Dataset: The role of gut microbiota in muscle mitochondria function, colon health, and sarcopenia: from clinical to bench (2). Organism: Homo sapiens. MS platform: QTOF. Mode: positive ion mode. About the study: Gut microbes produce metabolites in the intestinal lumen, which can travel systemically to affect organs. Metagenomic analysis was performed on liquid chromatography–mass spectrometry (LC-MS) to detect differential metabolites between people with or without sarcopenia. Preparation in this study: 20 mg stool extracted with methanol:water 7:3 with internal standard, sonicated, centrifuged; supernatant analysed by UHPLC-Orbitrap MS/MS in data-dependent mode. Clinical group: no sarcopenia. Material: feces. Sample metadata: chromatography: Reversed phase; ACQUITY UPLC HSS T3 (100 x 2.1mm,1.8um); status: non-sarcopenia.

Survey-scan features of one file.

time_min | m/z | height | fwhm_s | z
4.02 | 278.0 | 3.5e2 | 3 | -
4.02 | 593.3 | 2.5e2 | 7 | -
4.02 | 394.2 | 6.8e2 | 4 | -
4.03 | 411.2 | 1.9e3 | 3 | 1
4.04 | 609.8 | 8.1e2 | 2 | -
4.05 | 554.3 | 1.3e3 | 4 | -
4.05 | 378.2 | 8.3e2 | 3 | -
4.05 | 273.2 | 5.8e2 | 7 | -
4.05 | 343.1 | 4.2e2 | 2 | -
4.05 | 79.0 | 2.9e2 | 6 | -
4.06 | 383.1 | 2.1e3 | 2 | -
4.06 | 575.3 | 2.1e3 | 4 | 1
4.06 | 403.7 | 2.0e3 | 2 | -
4.06 | 573.3 | 1.9e3 | 4 | -
4.06 | 401.3 | 1.9e3 | 2 | -
4.06 | 556.3 | 1.5e3 | 4 | -
4.06 | 575.8 | 1.1e3 | 3 | -
4.06 | 556.8 | 8.9e2 | 3 | -
4.06 | 404.2 | 7.9e2 | 2 | -
4.06 | 401.8 | 6.8e2 | 3 | -
4.06 | 545.3 | 6.1e2 | 2 | -
4.06 | 406.2 | 6.1e2 | 2 | -
4.06 | 805.4 | 4.9e2 | 2 | -
4.06 | 399.1 | 4.7e2 | 2 | -
4.07 | 206.1 | 8.8e2 | 3 | -
4.07 | 222.1 | 6.2e2 | 5 | -
4.07 | 392.7 | 4.2e2 | 2 | -
4.07 | 130.1 | 2.0e3 | 4 | -
4.07 | 392.2 | 1.2e3 | 3 | -
4.07 | 244.0 | 8.4e2 | 4 | -
4.07 | 780.5 | 7.0e2 | 3 | -
4.07 | 285.1 | 4.9e2 | 3 | -
4.07 | 176.1 | 4.6e2 | 2 | -
4.07 | 304.0 | 3.3e2 | 2 | -
4.07 | 160.0 | 3.3e2 | 6 | -
4.08 | 443.8 | 8.9e2 | 2 | -
4.08 | 448.2 | 6.4e2 | 2 | -
4.08 | 124.1 | 3.4e2 | 3 | -
4.09 | 443.3 | 1.9e3 | 3 | -
4.09 | 445.8 | 1.8e3 | 3 | -
4.09 | 631.9 | 1.1e3 | 2 | -
4.09 | 446.3 | 7.5e2 | 3 | -
4.09 | 889.4 | 5.8e2 | 2 | -
4.09 | 453.7 | 4.5e2 | 2 | -
4.10 | 164.1 | 1.4e3 | 5 | -
4.10 | 576.3 | 9.7e2 | 4 | -
4.10 | 136.1 | 4.6e2 | 4 | -
4.11 | 595.3 | 2.0e3 | 4 | 1
4.11 | 597.3 | 1.9e3 | 4 | 1
4.11 | 575.8 | 1.8e3 | 4 | -
4.11 | 578.3 | 1.3e3 | 4 | -
4.11 | 597.8 | 1.1e3 | 4 | -
4.11 | 227.1 | 6.8e2 | 2 | -
4.11 | 109.1 | 5.8e2 | 2 | -
4.12 | 578.8 | 6.3e2 | 4 | -
4.12 | 426.3 | 4.2e2 | 2 | -
4.13 | 423.3 | 1.2e3 | 3 | -
4.13 | 425.8 | 1.1e3 | 3 | -
4.13 | 833.5 | 9.8e2 | 3 | -
4.13 | 375.1 | 7.8e2 | 5 | -
4.13 | 423.8 | 5.3e2 | 2 | -
4.14 | 607.3 | 7.8e2 | 8 | -
4.14 | 824.5 | 4.1e2 | 2 | -
4.15 | 70.0 | 3.6e2 | 4 | -
4.16 | 597.9 | 1.7e3 | 4 | -
4.16 | 619.8 | 1.5e3 | 4 | -
4.16 | 465.3 | 1.5e3 | 3 | -
4.16 | 467.8 | 1.3e3 | 3 | -
4.16 | 917.5 | 1.1e3 | 3 | -
4.16 | 598.4 | 1.1e3 | 4 | -
4.16 | 600.3 | 1.0e3 | 5 | 1
4.16 | 465.8 | 7.4e2 | 2 | -
4.16 | 600.8 | 6.6e2 | 3 | -
4.16 | 654.4 | 6.5e2 | 2 | -
4.16 | 468.3 | 6.3e2 | 3 | -
4.16 | 470.2 | 5.0e2 | 2 | -
4.17 | 675.9 | 1.0e3 | 2 | -
4.18 | 160.0 | 3.0e2 | 6 | -
4.19 | 872.5 | 1.5e3 | 3 | -
4.19 | 334.1 | 3.9e2 | 2 | -
4.20 | 445.3 | 1.0e3 | 3 | -
4.20 | 447.8 | 8.0e2 | 3 | -
4.20 | 877.5 | 5.5e2 | 2 | -
4.20 | 72.9 | 4.5e2 | 18 | -
4.20 | 177.9 | 2.4e2 | 3 | -
4.21 | 641.8 | 1.5e3 | 4 | -
4.21 | 619.9 | 1.5e3 | 4 | 1
4.21 | 181.0 | 1.3e3 | 29 | -
4.21 | 694.4 | 1.2e3 | 1 | -
4.21 | 622.3 | 8.7e2 | 5 | -
4.21 | 620.4 | 8.3e2 | 4 | -
4.21 | 622.8 | 5.9e2 | 3 | -
4.21 | 263.0 | 4.4e2 | 7 | -
4.21 | 215.0 | 3.7e2 | 8 | -
4.22 | 487.3 | 1.1e3 | 3 | -
4.22 | 956.6 | 1.1e3 | 3 | 1
4.22 | 489.8 | 1.0e3 | 2 | -
4.22 | 961.5 | 4.5e2 | 2 | -
4.22 | 490.3 | 4.1e2 | 2 | -
4.22 | 697.9 | 1.0e3 | 2 | -
4.22 | 487.8 | 5.2e2 | 2 | -
4.24 | 644.4 | 8.1e2 | 4 | -
4.25 | 663.8 | 1.6e3 | 4 | 1
4.25 | 641.9 | 1.1e3 | 4 | -
4.25 | 642.4 | 7.0e2 | 4 | -
4.25 | 372.2 | 3.3e2 | 3 | -
4.26 | 141.0 | 8.7e2 | 3 | -
4.26 | 916.6 | 7.3e2 | 3 | -
4.26 | 467.3 | 6.6e2 | 2 | -
4.26 | 644.9 | 5.4e2 | 3 | -
4.26 | 182.0 | 5.0e2 | 2 | -
4.26 | 108.0 | 3.2e2 | 7 | -
4.27 | 469.8 | 6.7e2 | 2 | -
4.27 | 198.1 | 6.6e2 | 6 | -
4.27 | 511.8 | 6.4e2 | 2 | -
4.27 | 299.0 | 6.0e2 | 2 | -
4.27 | 635.3 | 5.6e2 | 6 | -
4.27 | 223.0 | 5.3e2 | 2 | -
4.27 | 509.3 | 7.2e2 | 2 | -
4.27 | 1000.6 | 4.8e2 | 2 | -
4.27 | 265.0 | 4.2e2 | 2 | -
4.28 | 312.1 | 1.1e3 | 3 | -
4.28 | 381.1 | 6.4e2 | 2 | -
4.28 | 334.1 | 5.5e2 | 2 | -
4.28 | 175.0 | 3.6e2 | 11 | -
4.29 | 685.9 | 1.5e3 | 4 | -
4.29 | 365.1 | 1.2e3 | 4 | -
4.29 | 663.9 | 9.5e2 | 3 | -
4.29 | 360.1 | 7.1e2 | 4 | -
4.29 | 664.4 | 6.8e2 | 3 | -
4.29 | 666.4 | 4.7e2 | 3 | -
4.29 | 158.0 | 3.0e2 | 3 | -
4.30 | 367.1 | 5.3e2 | 4 | -
4.31 | 380.1 | 6.6e2 | 3 | -
4.31 | 387.1 | 5.7e2 | 2 | -
4.31 | 926.0 | 3.0e2 | 2 | -
4.32 | 385.1 | 9.2e2 | 5 | -
4.32 | 489.3 | 6.5e2 | 2 | -
4.32 | 491.8 | 5.2e2 | 2 | -
4.32 | 926.5 | 3.1e2 | 2 | -
4.32 | 707.9 | 1.4e3 | 4 | 1
4.32 | 742.4 | 7.7e2 | 2 | -
4.33 | 705.4 | 2.1e3 | 4 | 1
4.33 | 164.1 | 9.4e2 | 6 | -
4.33 | 685.9 | 5.7e2 | 4 | -
4.33 | 531.3 | 5.5e2 | 2 | -
4.33 | 686.4 | 4.4e2 | 3 | -
4.33 | 405.2 | 3.8e2 | 5 | -
4.34 | 707.4 | 1.9e3 | 4 | 1
4.35 | 305.1 | 5.9e2 | 3 | -
4.35 | 264.1 | 5.8e2 | 7 | -
4.35 | 101.1 | 5.5e2 | 8 | -
4.35 | 946.1 | 4.0e2 | 2 | -
4.36 | 948.0 | 4.6e2 | 2 | -
4.36 | 343.1 | 4.6e2 | 4 | -
4.36 | 948.5 | 3.7e2 | 3 | -
4.36 | 130.2 | 2.4e2 | 4 | -
4.37 | 201.1 | 6.8e2 | 10 | -
4.37 | 83.1 | 4.9e2 | 8 | -
4.37 | 511.3 | 4.6e2 | 2 | -
4.37 | 57.1 | 4.6e2 | 6 | -
4.37 | 55.1 | 4.4e2 | 5 | -
4.37 | 707.9 | 4.2e2 | 3 | -
4.37 | 245.1 | 3.7e2 | 6 | -
4.37 | 381.1 | 2.8e2 | 2 | -
4.37 | 468.2 | 1.9e3 | 5 | 1
4.37 | 729.4 | 1.5e3 | 7 | 1
4.37 | 970.1 | 6.6e2 | 2 | -
4.37 | 970.6 | 5.2e2 | 4 | -
4.38 | 182.1 | 1.3e3 | 3 | -
4.38 | 729.9 | 1.1e3 | 4 | -
4.38 | 967.6 | 5.2e2 | 3 | -
4.38 | 399.1 | 4.3e2 | 2 | -
4.38 | 187.1 | 3.4e2 | 4 | -
4.39 | 378.2 | 8.7e2 | 3 | -
4.39 | 968.1 | 4.8e2 | 2 | -
4.39 | 995.1 | 3.0e2 | 3 | -
4.40 | 992.1 | 7.0e2 | 4 | 1
4.40 | 990.1 | 6.3e2 | 3 | -
4.40 | 989.6 | 5.6e2 | 3 | 1
4.41 | 751.4 | 1.2e3 | 4 | 1
4.41 | 262.2 | 1.2e3 | 4 | -
4.41 | 751.9 | 1.0e3 | 3 | -
4.41 | 448.3 | 9.9e2 | 4 | -
4.41 | 992.6 | 6.0e2 | 3 | -
4.41 | 500.0 | 4.9e2 | 3 | -
4.41 | 994.5 | 3.7e2 | 2 | -
4.42 | 749.4 | 1.6e3 | 4 | 1
4.42 | 498.3 | 4.4e2 | 2 | -
4.42 | 500.3 | 3.4e2 | 3 | -
4.42 | 175.0 | 3.3e2 | 5 | -
4.42 | 1014.1 | 6.7e2 | 4 | 1
4.42 | 1011.6 | 5.9e2 | 3 | 1
4.42 | 501.6 | 3.5e2 | 3 | -
4.43 | 1014.6 | 7.6e2 | 4 | -
4.43 | 1012.1 | 6.1e2 | 4 | -
4.43 | 682.4 | 5.0e2 | 4 | -
4.43 | 680.8 | 4.4e2 | 2 | -
4.43 | 680.4 | 3.6e2 | 2 | -
4.44 | 773.4 | 9.9e2 | 8 | 1
